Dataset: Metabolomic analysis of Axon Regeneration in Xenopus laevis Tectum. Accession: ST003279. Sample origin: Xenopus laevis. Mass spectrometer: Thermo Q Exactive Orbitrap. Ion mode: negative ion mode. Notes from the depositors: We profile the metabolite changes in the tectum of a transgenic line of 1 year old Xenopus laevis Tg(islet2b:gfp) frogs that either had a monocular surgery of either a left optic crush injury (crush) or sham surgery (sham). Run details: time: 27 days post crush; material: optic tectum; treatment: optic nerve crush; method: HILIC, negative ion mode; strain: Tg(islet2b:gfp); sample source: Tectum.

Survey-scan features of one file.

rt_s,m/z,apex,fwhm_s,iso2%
768,257.819,2.0e4,6,-
768,128.959,1.5e4,3,-
768,381.160,9.5e3,6,40
768,186.103,7.7e3,10,-
768,200.119,6.8e3,6,-
768,259.816,6.7e3,13,-
768,135.970,5.4e3,5,-
768,188.897,4.7e3,10,-
768,140.912,4.4e3,7,-
768,439.684,4.2e3,6,-
768,119.946,4.1e3,13,-
768,166.915,3.5e3,5,-
768,236.096,3.5e3,13,-
768,443.679,3.4e3,9,-
768,203.799,3.2e3,16,-
768,250.112,2.8e3,5,-
768,222.080,2.7e3,4,-
768,156.056,2.6e3,6,-
768,177.844,2.4e3,8,-
768,167.931,2.3e3,6,-
768,142.909,2.3e3,4,-
768,162.902,2.3e3,8,-
768,146.965,2.0e3,8,-
768,161.875,1.9e3,8,-
768,284.081,1.8e3,9,-
768,141.867,1.7e3,8,-
771,789.407,1.7e3,20,-
774,158.846,1.9e4,4,-
774,210.061,1.9e4,5,-
774,92.006,1.4e4,4,-
774,193.815,1.4e4,3,-
774,258.047,1.2e4,3,-
774,209.833,4.3e3,4,-
775,134.864,3.6e4,6,-
775,201.802,2.9e4,4,-
775,218.093,2.8e4,3,-
775,235.084,2.2e4,3,-
775,219.855,1.8e4,3,-
775,221.852,1.7e4,3,-
775,205.839,1.5e4,4,-
775,128.959,1.5e4,4,-
775,136.862,1.4e4,3,-
775,119.034,1.1e4,3,-
775,166.832,1.0e4,3,-
775,161.842,1.0e4,3,-
775,180.972,1.0e4,4,-
775,257.819,9.9e3,3,-
775,93.007,9.7e3,3,-
775,107.993,8.5e3,4,-
775,180.899,7.2e3,4,-
775,92.927,6.7e3,3,-
775,136.861,6.4e3,3,-
775,127.000,5.9e3,4,-
775,158.990,5.7e3,6,-
775,381.160,5.6e3,4,-
775,248.961,5.4e3,4,-
775,223.849,5.0e3,7,-
775,789.421,2.4e3,15,-
780,132.867,1.9e4,4,-
781,789.384,2.0e3,10,-
781,87.710,1.7e3,15,-
784,92.006,3.6e4,4,-
784,82.971,3.1e4,4,-
784,189.857,2.5e4,4,-
784,180.972,1.8e4,4,-
784,94.989,7.7e3,10,-
784,160.837,3.4e3,6,-
786,84.950,3.7e4,9,-
786,128.959,3.5e4,4,-
786,173.091,3.4e4,7,-
786,248.961,2.5e4,9,-
786,127.000,2.2e4,5,-
786,102.956,2.2e4,4,-
786,172.867,2.1e4,5,-
786,119.034,1.9e4,5,-
786,92.927,1.5e4,4,-
786,196.811,1.5e4,7,-
786,180.899,1.4e4,5,-
786,93.007,1.3e4,4,-
786,184.886,1.2e4,16,-
786,189.931,1.1e4,6,-
786,94.924,9.4e3,9,-
786,196.947,9.0e3,8,-
786,129.975,8.2e3,5,-
786,107.993,7.8e3,5,-
786,421.227,7.6e3,5,-
786,138.859,7.5e3,5,-
786,174.955,7.4e3,18,-
786,330.964,7.3e3,12,-
786,170.944,6.6e3,8,-
786,162.835,5.5e3,6,-
786,164.839,4.9e3,4,-
786,191.855,4.8e3,20,-
786,137.008,4.4e3,12,-
786,179.841,4.3e3,7,-
786,258.916,3.8e3,6,-
786,383.158,3.6e3,14,-
786,262.903,2.9e3,8,-
786,87.714,2.4e3,15,-
786,307.961,2.4e3,7,-
786,110.898,2.2e3,12,-
786,232.109,1.7e3,12,-
786,170.872,1.5e3,9,-
787,87.718,1.6e3,15,-
789,170.870,2.6e4,10,-
789,316.948,8.7e3,9,-
789,158.990,8.5e3,8,-
789,194.988,7.3e3,5,-
789,262.976,6.8e3,8,-
789,118.930,5.0e3,17,-
789,164.927,4.4e3,21,-
789,152.883,3.7e3,14,-
789,384.936,3.3e3,7,-
789,172.941,3.1e3,12,-
789,181.899,2.1e3,13,-
789,96.959,2.1e3,12,-
789,228.903,1.6e3,12,-
789,635.327,1.2e3,10,-
790,161.842,3.3e4,5,-
790,166.832,2.8e4,5,-
790,259.816,2.4e4,6,-
790,159.844,1.9e4,12,-
790,209.833,1.6e4,9,-
790,123.901,1.6e4,3,-
790,223.849,1.5e4,10,-
790,136.861,1.5e4,5,-
790,437.688,1.4e4,12,-
790,204.944,1.4e4,8,-
790,186.103,9.8e3,6,-
790,140.912,9.5e3,5,-
790,469.713,8.2e3,5,-
790,135.970,7.7e3,5,-
790,179.902,7.3e3,21,-
790,138.859,7.3e3,12,-
790,177.844,7.1e3,12,-
790,194.915,7.1e3,17,-
790,136.909,6.1e3,7,-
790,203.947,5.6e3,16,-
790,211.065,5.5e3,16,-
790,416.609,5.4e3,16,-
790,264.935,4.8e3,13,-
790,128.877,4.7e3,13,-
790,418.606,4.7e3,21,-
790,238.932,4.6e3,10,-
790,182.896,4.5e3,17,-
790,125.899,4.4e3,16,-
790,146.938,4.3e3,20,-
790,125.898,4.1e3,16,-
790,192.928,3.7e3,12,-
790,185.865,3.7e3,12,-
790,150.886,3.6e3,12,-
790,236.096,3.4e3,12,-
790,157.862,3.3e3,14,-
790,193.918,3.3e3,16,-
790,146.965,3.3e3,14,-
790,411.653,3.1e3,10,-
790,87.712,3.1e3,12,-
790,135.075,2.9e3,12,-
790,244.985,2.8e3,14,-
790,150.941,2.8e3,14,-
790,116.927,2.8e3,6,-
790,87.711,2.7e3,6,-
790,154.898,2.5e3,12,-
790,279.867,2.5e3,13,-
790,182.988,2.4e3,16,-
790,221.053,2.3e3,12,-
790,157.872,2.3e3,9,-
790,789.406,2.2e3,8,-
790,182.899,2.1e3,12,-
790,432.583,2.1e3,7,-
790,156.056,1.6e3,9,-
790,225.846,1.3e3,12,-
792,200.805,1.7e4,6,-
792,381.161,1.4e4,6,-
792,200.119,1.3e4,5,-
792,286.081,1.2e4,6,-
792,219.097,9.4e3,6,-
792,148.007,9.3e3,12,-
792,119.946,8.9e3,9,-
792,126.880,7.2e3,6,-
792,467.716,7.1e3,12,-
792,228.994,6.6e3,6,-
792,445.676,6.4e3,12,-
792,188.897,6.4e3,10,-
792,250.112,6.2e3,6,-
792,142.909,5.9e3,9,-
792,182.022,5.4e3,7,-
792,173.084,5.4e3,10,-
792,222.080,4.3e3,12,-
792,231.932,4.1e3,7,-
792,134.894,4.1e3,14,-
792,167.931,3.6e3,13,-
792,166.915,3.6e3,10,-
792,161.849,3.2e3,13,-
792,298.097,2.9e3,10,-
792,206.944,2.8e3,12,-
792,160.915,2.7e3,13,-
792,284.081,2.7e3,9,-
792,261.814,2.6e3,7,-
792,105.959,2.6e3,12,-
792,237.861,2.3e3,12,-
792,181.837,2.0e3,12,-
792,70.945,1.9e3,13,-
792,120.927,1.6e3,12,-
795,155.873,9.0e3,18,-
795,102.956,7.3e3,3,-
795,169.873,6.9e3,10,-
795,415.647,4.5e3,14,-
795,159.878,3.0e3,19,-
795,126.935,2.3e3,12,-
796,441.682,3.2e4,12,-
796,166.832,2.7e4,4,-
796,439.685,2.6e4,10,-
796,198.808,2.3e4,3,-
796,159.844,2.1e4,4,-
796,443.679,1.7e4,12,-
796,92.006,1.7e4,3,-
796,123.901,1.3e4,5,-
796,92.927,1.1e4,6,-
796,257.053,9.3e3,6,-
796,200.119,8.5e3,4,-
796,214.135,8.4e3,4,-
796,256.822,5.4e3,16,-
796,116.003,3.8e3,7,-
796,91.876,3.8e3,3,-
796,87.717,3.6e3,8,-
796,789.439,3.4e3,8,-
796,87.712,3.4e3,6,-
796,87.717,3.2e3,4,-
796,434.579,2.6e3,6,-
796,991.802,2.4e3,5,-
796,68.994,1.4e3,18,-
803,128.959,3.6e4,5,-
803,161.842,3.0e4,5,-
803,248.961,2.8e4,6,-
803,84.950,2.8e4,5,-
803,187.861,2.8e4,6,-
803,82.971,2.7e4,5,-
803,119.034,2.3e4,4,-
803,127.000,2.2e4,3,-
803,166.832,2.1e4,6,-
803,170.870,2.1e4,4,-
803,189.858,2.0e4,6,-
803,136.861,1.7e4,5,-
803,102.956,1.6e4,4,-
803,381.160,1.5e4,5,-
803,92.927,1.3e4,4,-
803,129.975,1.3e4,4,-
803,190.928,1.2e4,7,-
803,172.867,1.1e4,6,-
803,194.988,1.1e4,7,-
803,286.081,1.0e4,5,-
803,177.844,9.9e3,5,-
803,184.886,9.2e3,4,-
803,262.976,9.1e3,4,-
803,140.912,8.1e3,5,-
803,91.001,8.0e3,4,-
803,169.873,7.8e3,6,-
803,200.119,7.3e3,6,-
803,316.948,7.2e3,6,-
803,188.971,4.7e3,22,-
803,238.932,4.5e3,4,-
803,126.880,4.2e3,5,-
803,325.185,3.7e3,6,-
803,332.922,3.3e3,5,-
803,88.003,2.3e3,10,-
803,344.979,2.2e3,10,-
803,96.959,1.5e3,5,-
804,235.084,3.6e4,5,-
804,209.834,1.5e4,6,-
804,180.899,9.1e3,6,-
804,119.946,6.9e3,6,-
805,214.135,6.9e3,6,-
806,635.798,1.9e3,7,-
810,439.685,3.7e4,7,-
810,258.047,3.2e4,4,-
810,128.959,2.8e4,3,-
810,443.679,2.7e4,7,-
810,187.860,2.7e4,5,-
810,223.849,2.6e4,7,-
810,166.832,2.5e4,3,-
810,159.844,2.4e4,4,-
810,84.950,2.2e4,3,-
810,82.971,2.2e4,3,-
810,437.688,2.1e4,5,-
810,209.833,2.0e4,3,-
810,136.861,1.8e4,4,-
810,170.870,1.7e4,5,-
810,92.006,1.7e4,4,-
810,381.161,1.6e4,5,-
810,127.000,1.5e4,5,-
810,248.961,1.4e4,4,-
810,92.927,1.2e4,3,-
810,102.956,1.2e4,4,-
810,469.713,1.2e4,5,-
810,186.103,1.1e4,5,-
810,135.970,1.0e4,10,-
810,172.867,1.0e4,6,-
810,140.912,1.0e4,4,-
810,138.859,1.0e4,4,-
810,177.844,9.9e3,5,-
810,445.676,9.5e3,10,-
810,119.946,9.5e3,5,-
810,467.716,9.5e3,5,-
810,200.119,9.3e3,9,-
810,214.135,9.2e3,4,-
810,179.841,8.9e3,8,-
810,155.873,8.5e3,5,-
810,257.053,8.1e3,9,-
810,228.994,7.8e3,4,-
810,411.653,7.6e3,7,-
810,413.651,7.2e3,5,-
810,471.710,7.2e3,10,-
810,174.955,7.0e3,14,-
810,196.947,6.9e3,3,-
810,256.822,6.9e3,24,-
810,125.899,6.8e3,3,-
810,142.909,6.7e3,10,-
810,253.827,6.6e3,10,-
810,171.870,6.0e3,12,-
810,261.813,5.6e3,5,-
810,150.886,5.6e3,5,-
810,108.901,5.6e3,6,-
810,152.883,5.4e3,7,-
810,203.947,5.1e3,17,-
810,164.927,5.0e3,7,-
810,217.860,4.9e3,7,-
810,222.080,4.7e3,6,-
810,125.898,4.7e3,10,-
810,161.849,4.4e3,7,-
810,465.719,4.1e3,5,-
810,166.834,4.1e3,8,-
810,157.871,3.7e3,7,-
810,157.862,3.5e3,7,-
810,182.896,3.1e3,8,-
810,209.061,3.0e3,13,-
810,197.038,3.0e3,7,-
810,87.713,3.0e3,5,-
810,182.988,2.9e3,17,-
810,192.928,2.7e3,8,-
810,416.609,2.7e3,5,-
810,298.097,2.6e3,8,-
810,70.945,2.5e3,8,-
810,182.900,2.2e3,7,-
810,127.896,2.2e3,13,-
810,87.715,2.0e3,16,-
812,134.894,4.5e3,4,-
812,136.891,2.6e3,5,-
813,188.897,7.1e3,9,-
813,166.915,4.5e3,7,-
813,146.965,3.9e3,8,-
813,153.868,3.7e3,6,-
813,203.844,3.5e3,10,-
813,126.880,3.5e3,7,-
813,155.865,2.9e3,5,-
813,174.094,2.4e3,7,-
813,169.833,2.3e3,10,-
813,278.073,2.2e3,6,-
813,144.923,2.2e3,5,-
813,168.912,2.1e3,7,-
815,158.846,3.7e4,4,-
815,235.084,3.5e4,5,-
815,180.972,3.4e4,4,-
815,259.816,3.3e4,4,-
815,161.842,3.3e4,4,-
815,441.682,2.9e4,4,-
815,159.844,2.5e4,4,-
815,128.959,2.3e4,4,-
815,84.950,2.0e4,3,-
815,163.839,1.9e4,4,-
815,166.832,1.8e4,4,-
815,119.034,1.7e4,4,-
815,209.834,1.7e4,4,-
815,127.000,1.7e4,4,-
815,248.961,1.6e4,4,-
815,123.901,1.6e4,4,-
815,136.861,1.3e4,4,-
815,189.858,1.3e4,6,-
815,170.870,1.2e4,5,-
815,119.946,1.1e4,4,-
815,102.956,1.0e4,3,-
815,421.227,9.9e3,4,-
815,148.007,9.7e3,10,-
815,170.944,7.9e3,9,-
815,194.988,7.0e3,4,-
815,262.976,6.5e3,4,-
815,196.947,6.2e3,4,-
815,179.841,5.8e3,13,-
815,264.935,5.5e3,8,-
815,316.948,5.4e3,5,-
815,250.112,4.5e3,15,-
815,173.084,4.4e3,5,-
815,116.927,4.4e3,7,-
815,236.096,4.3e3,31,-
815,330.964,4.2e3,14,-
815,167.931,3.9e3,7,-
815,150.941,3.7e3,16,-
815,238.932,3.7e3,5,-
815,118.000,3.2e3,5,-
815,384.936,3.2e3,4,-
